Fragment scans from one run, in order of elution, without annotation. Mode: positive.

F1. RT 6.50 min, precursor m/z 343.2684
productMz = [95.010, 123.081, 145.037, 186.990, 195.115, 245.196, 251.277, 277.183, 279.096, 293.102, 297.169, 301.141, 319.097, 325.266, 327.273, 335.265, 341.257, 343.270];
i = [7, 8, 9, 7, 8, 8, 7, 8, 10, 9, 7, 9, 12, 6, 100, 8, 39, 30];

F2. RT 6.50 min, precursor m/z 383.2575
productMz = [111.064, 121.066, 157.026, 186.117, 208.112, 227.128, 243.111, 297.154, 323.253, 349.234, 351.296, 351.791, 363.227, 369.295, 370.803, 381.243, 381.331, 383.255];
i = [7, 6, 6, 7, 8, 7, 7, 6, 6, 6, 10, 7, 6, 9, 8, 100, 19, 48];

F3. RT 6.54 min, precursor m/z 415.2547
productMz = [132.960, 183.012, 185.048, 186.999, 259.163, 276.855, 278.917, 317.219, 370.869, 387.261, 393.798, 397.236, 405.277, 406.278, 412.341, 413.288, 413.317, 415.255];
i = [15, 17, 14, 22, 24, 18, 24, 17, 18, 42, 20, 27, 23, 22, 16, 46, 28, 100];

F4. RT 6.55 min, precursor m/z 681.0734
productMz = [337.233, 341.269, 342.278, 353.282, 359.280, 359.782, 360.288, 367.262, 368.288, 368.779, 369.246, 369.289, 369.785, 398.242, 514.929, 515.428, 515.925, 516.933];
i = [23, 41, 17, 100, 59, 47, 21, 58, 82, 30, 18, 27, 17, 16, 19, 83, 72, 18];

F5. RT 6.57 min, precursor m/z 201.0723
productMz = [97.990, 122.062, 139.073, 162.116, 167.108, 183.183, 193.162, 201.073];
i = [9, 12, 9, 9, 13, 9, 8, 100];

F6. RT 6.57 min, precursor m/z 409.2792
productMz = [154.992, 172.996, 173.059, 191.001, 230.968, 232.942, 263.040, 277.206, 304.077, 327.325, 349.300, 368.288, 372.244, 382.871, 387.263, 391.171, 407.304, 409.278];
i = [16, 22, 16, 18, 15, 20, 14, 14, 15, 16, 15, 21, 14, 18, 21, 14, 18, 100];

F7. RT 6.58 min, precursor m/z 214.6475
productMz = [85.099, 111.115, 127.106, 155.019, 166.050, 173.084, 174.051, 178.103, 185.125, 187.096, 193.114, 194.130, 197.921, 203.143, 204.151, 209.183, 212.144, 213.113];
i = [45, 44, 47, 51, 41, 51, 40, 54, 75, 63, 46, 93, 59, 82, 42, 54, 100, 49];

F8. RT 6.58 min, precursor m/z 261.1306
productMz = [151.035, 162.020, 166.983, 168.052, 184.097, 191.064, 203.205, 203.262, 203.841, 219.140, 221.153, 225.221, 235.172, 239.272, 243.267, 252.004, 261.132];
i = [6, 1, 2, 3, 5, 5, 1, 2, 1, 5, 5, 4, 4, 4, 3, 2, 100];

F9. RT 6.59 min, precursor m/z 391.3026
productMz = [215.131, 221.148, 224.133, 242.146, 341.271, 350.275, 350.772, 351.273, 353.288, 359.280, 359.433, 359.784, 360.289, 368.287, 368.786, 369.283, 369.789, 389.260];
i = [25, 20, 12, 8, 13, 9, 10, 10, 14, 70, 11, 37, 10, 100, 41, 25, 8, 9];

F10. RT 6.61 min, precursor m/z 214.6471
productMz = [85.100, 111.119, 132.963, 156.983, 162.105, 185.127, 186.995, 191.090, 193.116, 200.101, 203.140, 209.103, 211.136, 212.025, 212.148, 212.246, 213.074, 213.147];
i = [54, 48, 45, 38, 27, 43, 64, 85, 69, 90, 67, 77, 100, 74, 99, 62, 36, 63];

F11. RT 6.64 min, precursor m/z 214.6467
productMz = [97.098, 100.975, 116.966, 134.980, 148.142, 152.983, 183.049, 185.017, 200.110, 203.149, 212.142, 213.106, 213.140];
i = [41, 24, 25, 25, 5, 20, 15, 23, 39, 27, 100, 24, 38];

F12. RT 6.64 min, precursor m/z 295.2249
productMz = [93.074, 95.085, 125.021, 197.195, 212.991, 221.169, 237.186, 237.211, 250.076, 252.980, 275.192, 279.232, 282.171, 284.195, 284.695, 293.213, 293.245, 295.225];
i = [23, 21, 19, 17, 16, 17, 15, 17, 20, 31, 22, 45, 29, 17, 21, 49, 56, 100];

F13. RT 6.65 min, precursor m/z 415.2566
productMz = [186.194, 205.036, 221.147, 251.901, 252.029, 259.171, 348.984, 369.247, 387.265, 388.267, 395.764, 397.264, 398.262, 405.271, 406.277, 413.232, 413.266, 415.256];
i = [13, 16, 17, 12, 15, 14, 18, 27, 33, 15, 12, 13, 12, 54, 14, 18, 26, 100];

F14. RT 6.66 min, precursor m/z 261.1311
productMz = [169.047, 183.127, 184.081, 185.128, 197.086, 208.111, 209.156, 219.103, 238.148, 248.970, 251.017, 257.181, 261.130];
i = [2, 8, 2, 4, 3, 5, 5, 7, 8, 4, 4, 7, 100];

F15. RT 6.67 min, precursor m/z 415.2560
productMz = [93.071, 176.083, 199.963, 221.158, 246.007, 251.039, 260.918, 301.182, 320.238, 341.224, 352.837, 379.154, 386.889, 387.256, 397.237, 405.268, 413.273, 415.252];
i = [18, 16, 26, 16, 21, 15, 15, 17, 21, 24, 19, 18, 16, 97, 22, 100, 19, 81];

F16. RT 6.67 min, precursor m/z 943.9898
productMz = [313.306, 339.206, 440.324, 444.833, 506.271, 543.735, 551.228, 557.761, 558.238, 566.787, 575.084, 613.454, 615.529, 633.144, 657.355, 752.098, 928.242, 943.989];
i = [16, 16, 15, 19, 15, 16, 16, 16, 17, 15, 19, 16, 18, 15, 15, 17, 15, 100];

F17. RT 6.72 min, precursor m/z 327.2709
productMz = [83.088, 95.015, 95.083, 96.016, 97.101, 113.026, 113.078, 143.091, 180.120, 185.131, 207.043, 212.142, 212.262, 221.143, 237.225, 312.249, 317.235, 327.271];
i = [4, 10, 4, 4, 4, 6, 4, 4, 4, 4, 5, 7, 4, 9, 4, 5, 4, 100];

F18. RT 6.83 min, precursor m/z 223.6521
productMz = [100.973, 116.004, 136.974, 152.102, 158.052, 161.102, 182.092, 186.131, 194.129, 200.099, 203.120, 203.143, 207.134, 209.128, 212.144, 217.853, 221.147, 222.151];
i = [13, 8, 8, 9, 10, 8, 10, 13, 21, 11, 11, 23, 11, 8, 100, 10, 37, 16];

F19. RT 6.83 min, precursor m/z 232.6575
productMz = [152.992, 176.122, 185.069, 185.129, 186.131, 193.130, 194.131, 201.122, 202.131, 203.136, 205.059, 211.131, 212.141, 216.193, 220.137, 221.151, 225.098, 227.077];
i = [11, 15, 8, 21, 8, 16, 11, 26, 19, 26, 11, 14, 24, 9, 8, 100, 9, 10];

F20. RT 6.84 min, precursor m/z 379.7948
productMz = [173.110, 194.149, 215.129, 219.134, 221.149, 348.239, 350.275, 350.777, 357.265, 357.761, 358.274, 359.277, 359.785, 360.276, 368.288, 368.783, 369.290, 369.781];
i = [22, 20, 38, 20, 20, 22, 24, 22, 20, 28, 28, 100, 23, 29, 59, 58, 36, 48];

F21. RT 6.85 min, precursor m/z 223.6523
productMz = [88.991, 119.992, 149.045, 155.101, 170.117, 176.122, 194.137, 200.098, 203.107, 203.137, 206.982, 207.042, 209.954, 210.099, 212.143, 212.233, 221.151, 222.147];
i = [15, 12, 14, 13, 18, 33, 39, 23, 11, 36, 14, 12, 14, 13, 85, 17, 100, 15];

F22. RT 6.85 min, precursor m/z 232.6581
productMz = [116.007, 152.991, 159.090, 162.107, 176.126, 182.086, 185.125, 186.991, 192.123, 194.129, 203.138, 210.141, 212.142, 215.078, 219.129, 221.152, 229.099, 231.077];
i = [18, 23, 16, 22, 21, 16, 29, 21, 18, 23, 59, 14, 61, 19, 30, 100, 15, 15];

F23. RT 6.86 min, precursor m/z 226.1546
productMz = [100.991, 111.113, 116.970, 134.976, 155.001, 158.965, 173.000, 191.132, 193.232, 194.134, 203.138, 206.992, 212.142, 213.137, 221.149, 222.153, 223.119, 223.139];
i = [15, 12, 19, 17, 11, 15, 15, 15, 15, 21, 41, 14, 76, 16, 100, 14, 19, 13];

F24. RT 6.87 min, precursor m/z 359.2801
productMz = [95.086, 116.964, 188.102, 193.940, 244.737, 255.104, 275.179, 278.866, 323.236, 327.266, 338.228, 339.734, 347.238, 347.742, 348.240, 348.900, 355.268, 357.276];
i = [65, 36, 49, 36, 35, 37, 31, 34, 60, 57, 93, 72, 100, 50, 31, 39, 33, 61];

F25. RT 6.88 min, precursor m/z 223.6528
productMz = [85.098, 100.975, 127.145, 155.030, 157.096, 161.110, 170.999, 176.123, 185.137, 193.099, 194.139, 198.131, 203.139, 212.144, 213.141, 218.074, 221.150, 222.152];
i = [9, 11, 10, 9, 11, 9, 14, 14, 15, 14, 20, 10, 19, 84, 10, 9, 100, 19];

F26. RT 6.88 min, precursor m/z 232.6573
productMz = [115.000, 116.966, 150.091, 168.926, 183.118, 185.129, 194.132, 198.131, 202.128, 203.138, 210.129, 212.145, 213.147, 219.135, 219.239, 221.150, 224.142, 231.127];
i = [16, 18, 24, 16, 21, 42, 14, 14, 28, 62, 21, 100, 21, 17, 26, 43, 14, 19];

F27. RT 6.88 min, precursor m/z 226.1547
productMz = [97.100, 167.097, 173.128, 176.124, 179.020, 185.128, 191.038, 194.136, 195.149, 203.137, 207.138, 212.144, 213.148, 221.114, 221.148, 222.150, 223.154, 223.751];
i = [29, 20, 24, 87, 25, 39, 19, 28, 24, 51, 19, 81, 37, 21, 100, 34, 26, 19];

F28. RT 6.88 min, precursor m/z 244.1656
productMz = [85.104, 86.104, 99.115, 134.977, 137.096, 159.094, 176.935, 190.992, 194.136, 195.130, 199.115, 200.125, 203.138, 203.241, 212.145, 214.247, 221.149, 222.155];
i = [13, 9, 9, 17, 8, 8, 9, 7, 18, 7, 11, 8, 40, 10, 100, 11, 19, 12];

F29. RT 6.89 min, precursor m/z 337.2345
productMz = [107.010, 111.005, 125.020, 155.132, 165.055, 212.168, 215.126, 221.186, 271.199, 279.231, 305.192, 309.091, 319.178, 319.233, 335.086, 335.256, 335.290, 337.233];
i = [11, 13, 66, 18, 10, 12, 10, 12, 11, 10, 15, 10, 11, 10, 15, 27, 25, 100];

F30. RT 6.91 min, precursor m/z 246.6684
productMz = [124.086, 157.092, 176.125, 180.111, 185.125, 194.130, 202.133, 203.075, 203.142, 204.152, 212.144, 213.146, 221.152, 222.154, 233.088, 233.163, 245.097, 245.135];
i = [8, 7, 21, 6, 27, 15, 6, 6, 43, 7, 97, 13, 100, 8, 7, 8, 9, 6];

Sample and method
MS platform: maXis
Study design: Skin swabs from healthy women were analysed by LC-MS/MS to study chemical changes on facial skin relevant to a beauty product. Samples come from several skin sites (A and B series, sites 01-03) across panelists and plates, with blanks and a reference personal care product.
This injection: method: C18 reverse phase, ESI positive, maXis; run type: blank
Project: Shiseido skin samples
Repository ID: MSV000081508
